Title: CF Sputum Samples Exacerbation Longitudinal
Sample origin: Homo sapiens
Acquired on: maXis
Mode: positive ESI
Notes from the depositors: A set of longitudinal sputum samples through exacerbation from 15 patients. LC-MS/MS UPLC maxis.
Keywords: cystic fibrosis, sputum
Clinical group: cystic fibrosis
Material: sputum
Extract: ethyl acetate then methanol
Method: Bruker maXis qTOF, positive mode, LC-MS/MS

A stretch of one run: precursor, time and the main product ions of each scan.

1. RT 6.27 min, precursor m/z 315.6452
184.0748 100
167.0463 45
277.1482 43
136.9326 39
112.9917 35
295.1959 34
104.1069 33
256.0063 33
252.0123 32
212.2403 31
312.0289 29
296.0597 27
313.2047 26
228.9772 25
237.9986 25
192.9650 25
240.1021 25
210.9697 21
308.1573 20
279.1539 19
123.1200 19
206.9250 19
148.0372 18
314.0415 18
254.1469 17
212.9254 16
299.2132 16

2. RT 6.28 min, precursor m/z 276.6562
184.0741 100
188.9702 51
104.1083 45
180.9675 45
136.9350 42
162.9503 38
112.9911 37
210.9736 36
240.0344 34
131.0007 33
179.9698 30
264.9255 30
262.0858 29
224.1186 27
213.9168 25
247.1148 25
170.9649 25
101.8928 24
99.9853 23
167.0462 23
234.9580 23
184.1022 22
248.9452 22
134.9448 21
152.9492 21
130.0087 21
186.9239 21
222.9284 21

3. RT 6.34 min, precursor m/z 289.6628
184.0795 100
136.9316 94
154.9412 80
180.9644 79
240.1045 79
104.1073 73
112.9953 65
264.0581 50
230.9389 49
280.0890 49
214.9415 48
284.0297 48
265.9165 44
176.0480 43
192.9611 43
244.9538 43
252.9653 42
226.9580 40
248.1138 39
239.0630 38
138.9834 38
240.9808 38
149.0389 37
208.0373 37
224.9387 37
272.9409 36
174.9497 36
181.0406 36

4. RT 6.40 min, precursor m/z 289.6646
104.1085 100
184.0771 71
237.9958 68
112.9929 53
136.9350 46
256.0046 41
196.9358 33
240.0987 26
158.0401 25
228.9832 25
124.9996 22
252.9614 22
118.9232 21
149.0188 19
167.0459 18
224.1005 17
270.9684 17
121.1034 17
240.9786 17
145.0258 17
203.9612 16
248.9484 16
128.0059 16
130.0280 16
192.9612 16
210.9755 15
131.0888 15
198.0894 15

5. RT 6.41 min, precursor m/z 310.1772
184.0770 100
240.1006 47
210.9732 46
104.1083 42
192.9596 39
252.9586 33
236.9855 32
112.9918 27
158.0401 27
296.0620 24
139.0327 24
181.0298 22
136.9321 22
160.0468 17
140.0082 16
258.0277 15
107.0857 15
196.9342 15
290.1282 15
265.1167 15
149.0374 14
169.0553 14
261.1664 14
281.1580 14
153.9353 14
269.9179 14

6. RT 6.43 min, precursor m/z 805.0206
522.3575 100
651.1431 76
544.3433 71
758.2429 64
545.3510 57
628.3042 56
332.1468 48
317.6658 46
656.1479 44
532.3589 41
658.7166 41
690.7552 40
413.2738 39
414.2623 36
523.3833 36
104.1146 33
761.3096 32
674.7493 31
762.2819 31
644.2549 31
784.2630 31
755.7189 30
701.1347 29
746.4631 29
684.7375 29
708.2086 28
744.9795 27
707.2874 26

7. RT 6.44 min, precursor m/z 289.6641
184.0746 100
136.9333 69
104.1078 68
240.1021 62
135.1206 54
244.8986 52
158.0890 44
253.1295 44
256.0056 44
265.0421 44
102.1059 42
112.9949 41
174.9512 41
184.9456 41
247.9258 41
149.0316 40
267.0645 40
118.9253 39
158.0390 39
159.0469 39
210.9379 39
222.9463 38
224.1232 38
111.0810 37
140.9234 37
206.9651 37
252.9584 37
253.2815 37

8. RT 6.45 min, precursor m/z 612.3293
485.2667 100
104.1081 59
544.3392 53
253.1897 22
515.6899 21
163.0417 20
413.2625 19
414.2715 19
507.2195 18
219.1117 18
502.8455 18
184.0806 18
469.0219 17
573.0385 17
105.1161 17
213.1084 17
562.8557 17
217.2069 17
542.8799 17
566.2272 17
418.2792 16
514.1454 16
176.0427 15
575.2990 15
499.3127 15
290.0719 14
547.1543 14
371.1689 14

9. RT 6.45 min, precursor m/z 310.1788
184.0760 100
187.1716 57
274.0962 50
290.9030 49
104.1114 48
248.0887 46
257.0870 46
237.8921 45
279.1838 45
260.1530 44
187.0083 43
230.8996 42
299.9028 41
302.9635 40
194.9535 39
278.1772 39
148.1123 39
252.9022 39
125.0022 38
212.9283 37
185.0729 37
273.1514 37
192.9828 36
275.0426 36
136.0800 35
236.9854 35
294.1366 35
287.9351 34

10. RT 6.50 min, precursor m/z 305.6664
184.0769 100
112.9954 87
212.2323 81
180.9619 75
204.8888 54
193.9489 52
228.0176 52
240.1041 49
104.1096 49
246.8927 49
259.1333 49
124.9981 48
202.9478 48
222.8839 46
274.9172 46
228.1107 46
228.9836 46
181.0290 44
115.9856 43
210.9730 43
243.1110 43
244.9173 43
161.0504 43
166.0644 43
223.1008 42
158.0365 41
232.8876 41
235.1680 41

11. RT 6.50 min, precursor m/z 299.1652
184.0788 100
112.9958 90
274.0303 64
176.9417 62
208.9137 62
112.0206 61
156.9824 59
224.1067 59
212.9189 57
104.1227 56
194.9104 56
140.9163 54
200.9116 54
248.9452 54
277.0690 53
136.9311 51
228.9768 51
258.9123 51
265.9112 50
110.9761 50
296.9214 50
192.9579 49
232.9332 49
117.9312 48
245.0512 48
297.0792 48
160.9318 47
295.3392 47

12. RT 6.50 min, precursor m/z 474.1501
433.1228 100
417.0899 77
451.1353 66
418.1034 56
419.0887 54
435.1182 39
453.1307 38
339.8806 37
176.9946 34
454.8811 34
425.3175 33
271.0733 32
229.0134 30
314.9051 28
254.9662 27
427.8207 26
282.0743 26
299.1065 26
437.1536 25
239.9932 24
351.1819 24
373.8819 23
457.8145 23
200.0606 23
297.1341 23
381.8811 22
391.0123 22
337.2064 22

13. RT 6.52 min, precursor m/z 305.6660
184.0739 100
198.9727 65
104.1092 64
281.8671 53
181.0875 47
247.9258 47
130.0291 46
169.0190 45
303.1506 44
158.0402 43
131.0053 43
167.0481 43
234.8995 43
117.0748 41
210.9682 40
251.9246 40
258.0580 40
200.9314 39
226.0863 39
209.0518 39
212.2348 39
244.9173 38
240.1001 37
289.2522 36
242.9001 35
124.9998 35
303.0154 35
172.8779 32

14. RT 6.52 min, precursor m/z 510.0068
184.0760 100
508.3809 66
104.1074 65
339.2887 60
366.3092 41
117.0920 38
406.8679 38
339.8879 32
432.0629 31
393.8113 31
467.8245 31
340.2953 29
420.8637 28
415.1227 28
507.3302 28
434.8514 27
460.0059 26
311.2043 26
360.2653 26
417.0753 26
105.1100 24
412.3012 24
235.1314 24
237.1069 24
390.8903 24
439.0531 24
247.2431 23
440.3342 23

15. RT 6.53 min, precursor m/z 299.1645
212.9240 100
210.9675 96
290.9199 70
150.9669 59
100.9908 58
137.0009 57
258.9123 57
236.9500 57
93.0696 56
176.9814 55
124.9998 53
112.9895 52
139.0099 52
228.9230 50
132.9272 50
185.0729 50
198.8913 48
216.9313 48
278.9012 48
192.9552 46
202.8798 45
232.9332 45
253.1105 44
264.9093 43
180.9081 43
282.3317 43
172.9485 42
230.9269 42

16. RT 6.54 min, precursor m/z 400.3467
144.1044 100
351.8684 64
108.0852 58
304.8578 52
312.3780 49
239.2408 48
184.0718 47
295.8799 47
299.9036 47
109.1035 46
339.1618 45
365.1584 45
400.3477 45
345.8874 42
362.8688 42
365.0558 42
240.2399 42
264.2392 42
340.8352 41
181.9966 40
283.2658 38
296.8788 37
381.2436 37
244.8799 37
331.2195 37
341.2647 37
276.9122 36
330.9075 36

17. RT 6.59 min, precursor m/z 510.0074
339.2920 100
508.3809 77
104.1068 56
340.2962 31
184.0748 27
308.9019 20
388.8878 19
451.4917 18
177.1138 18
422.9240 18
368.0316 17
151.1480 16
155.0165 16
375.0477 16
390.0919 16
461.3386 16
507.7799 16
105.1100 15
507.3081 15
278.9079 15
367.2879 15
507.3585 15
419.8233 15
454.8980 15
247.0668 15
392.1819 14
456.7251 14
386.2728 14

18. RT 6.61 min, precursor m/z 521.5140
184.0747 100
480.4777 63
498.3016 54
498.4954 50
451.5074 47
340.3045 35
238.9430 31
473.2856 31
480.9974 31
484.9819 31
424.4823 30
260.0332 30
442.4892 30
499.3083 30
499.0156 29
104.1065 29
485.5518 29
491.3357 28
395.8519 28
337.2879 27
405.8810 26
418.8941 26
462.2410 26
507.5007 26
508.0135 26
516.5264 26
475.3227 25
150.9669 25

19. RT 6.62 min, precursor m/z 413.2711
368.8887 100
332.8685 67
321.3798 61
388.9058 59
288.1060 58
334.8664 55
347.1878 55
118.9210 50
121.1034 47
330.3972 47
160.9292 46
297.2782 46
303.1055 46
330.8785 46
201.9680 45
104.1105 45
189.0249 44
371.0117 44
356.8661 43
241.0148 42
301.1303 42
357.8744 42
350.8798 42
352.8788 42
367.3713 42
274.8446 41
392.8246 40
256.8907 39

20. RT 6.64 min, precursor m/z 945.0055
272.1294 100
903.1323 93
790.7582 84
808.6831 82
867.1701 77
480.2644 76
945.0099 68
347.0135 64
817.3994 64
823.6816 62
520.5052 59
604.6044 55
681.4658 51
910.7860 51
926.4264 49
560.8414 46
582.2557 46
907.9113 45
923.0071 43
875.6416 41
889.6128 41
912.0597 38
910.9061 35
896.0292 28
864.7748 24
352.7164 23
917.5554 23
211.9044 22

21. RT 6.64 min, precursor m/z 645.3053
465.2346 100
645.3143 61
216.9862 48
466.2359 40
286.9964 38
600.8032 29
341.0336 25
407.8560 25
346.1317 24
529.6624 22
323.0123 22
466.8263 22
186.0923 21
408.8453 21
214.9893 21
297.1444 21
484.2108 20
287.9903 20
481.2560 20
337.0869 20
553.2603 20
309.0489 19
564.7507 19
643.0986 19
161.0176 19
424.2470 19
181.1625 18
333.0323 18

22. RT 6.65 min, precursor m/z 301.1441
136.9333 100
194.9144 69
282.9373 31
214.9572 29
212.9228 28
140.9234 27
175.8870 26
219.9256 26
252.9387 24
115.9556 23
214.9018 23
184.0725 22
143.0387 21
172.9590 21
206.0699 21
183.9159 20
188.9182 20
246.9959 20
160.9343 20
269.9179 20
261.9280 20
162.9448 19
177.0767 19
234.9453 19
162.9248 19
255.9459 18
236.9047 18
180.9670 18

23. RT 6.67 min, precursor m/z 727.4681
727.4674 100
486.3240 14
363.2913 11
149.1337 11
522.8553 11
413.2714 10
365.2992 10
339.2938 10
184.0752 10
208.2124 10
525.2061 9
534.7816 9
241.1291 9
469.1426 9
671.5119 9
181.0634 8
505.2493 8
579.1959 8
618.7996 8
662.7374 8
453.0874 8
596.7466 8
366.0375 7
366.3688 7
580.2069 7
390.2885 7
465.2281 7
628.1069 7

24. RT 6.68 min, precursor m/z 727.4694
727.4682 100
542.4905 12
650.3004 12
332.3282 11
236.1395 11
279.2636 11
280.2756 10
294.2424 10
601.9794 10
337.2696 10
449.2617 9
479.2836 9
433.2220 9
147.1209 9
413.2514 9
704.7174 9
326.2466 8
477.2467 8
571.3438 8
562.2374 8
670.4860 8
614.7764 8
184.0752 8
590.7044 8
467.3683 7
616.1885 7
339.2903 7
500.7680 7

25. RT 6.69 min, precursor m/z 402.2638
402.2632 100
331.2153 64
312.8791 44
283.2688 42
180.9617 39
359.8725 38
264.8737 38
257.1428 37
340.8683 36
242.9311 36
310.9270 34
302.8942 33
331.3996 33
357.8668 33
252.9301 32
301.1545 31
307.0962 31
322.3438 31
338.9286 31
366.3802 31
294.8606 31
313.1875 31
342.8774 30
361.2141 30
311.8893 29
354.8838 29
400.2075 29
382.3791 28

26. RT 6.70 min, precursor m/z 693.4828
693.4806 100
184.0806 6
633.9661 5
493.3184 4
563.0258 4
194.1180 4
572.7289 4
146.9785 4
549.0320 4
413.2923 4
423.0018 4
448.8358 4
609.0018 4
107.9673 3
370.3144 3
565.0156 3
587.2559 3
577.2912 3
169.0656 3
137.0871 3
603.0932 3
218.1348 3
327.2179 3
603.3425 3
639.8173 3
413.0734 3
480.7790 3
513.7981 3

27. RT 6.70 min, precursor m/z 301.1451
136.9329 100
118.9226 45
212.9233 35
154.9435 32
192.9629 30
234.9300 29
162.9248 26
202.9280 24
210.9761 23
224.9178 23
262.9242 22
206.8992 22
213.1026 22
240.9468 22
180.9617 21
184.0725 21
172.9542 20
282.9172 20
200.9088 20
182.9698 20
228.9839 19
230.9375 19
161.9255 19
136.0545 19
293.1816 19
194.9146 18
281.9072 18
152.9566 17

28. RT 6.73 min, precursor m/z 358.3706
358.3712 100
340.3610 27
106.0876 13
341.3635 7
102.0930 5
314.3424 5
103.0969 3
308.2342 3
272.8817 3
327.8879 3
328.9951 3
279.8892 3
325.3342 3
290.8928 3
200.9144 2
312.8988 2
319.8368 2
296.3299 2
343.3751 2
107.0882 2
188.9155 2
149.0219 2
292.9057 2
313.3355 2
254.8740 2
266.9507 2
269.9277 2
136.9264 2

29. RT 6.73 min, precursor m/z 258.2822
136.9335 100
200.9266 65
236.9509 52
194.9119 43
190.9644 39
234.9403 31
218.9364 30
123.0406 27
192.9630 23
198.9166 22
181.9805 21
165.8875 21
105.0692 20
180.9590 20
151.0159 20
210.9235 20
111.0097 20
118.9253 20
212.9138 20
213.9401 19
102.9260 18
147.1161 18
235.9358 18
223.0949 18
134.9466 17
220.9479 17
198.9344 17
116.9284 17

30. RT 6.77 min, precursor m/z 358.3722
358.3719 100
340.3614 36
106.0877 30
341.3607 13
314.3448 11
118.0047 10
123.0560 10
276.9272 10
291.9120 10
102.0952 10
277.9050 10
107.0923 9
270.8898 9
224.8939 8
120.0828 8
242.9218 8
274.9106 8
266.8629 8
220.0997 8
294.9056 8
152.9591 8
136.9264 7
105.0345 7
218.9232 7
228.9863 7
343.2129 7
356.2949 7
201.9199 7
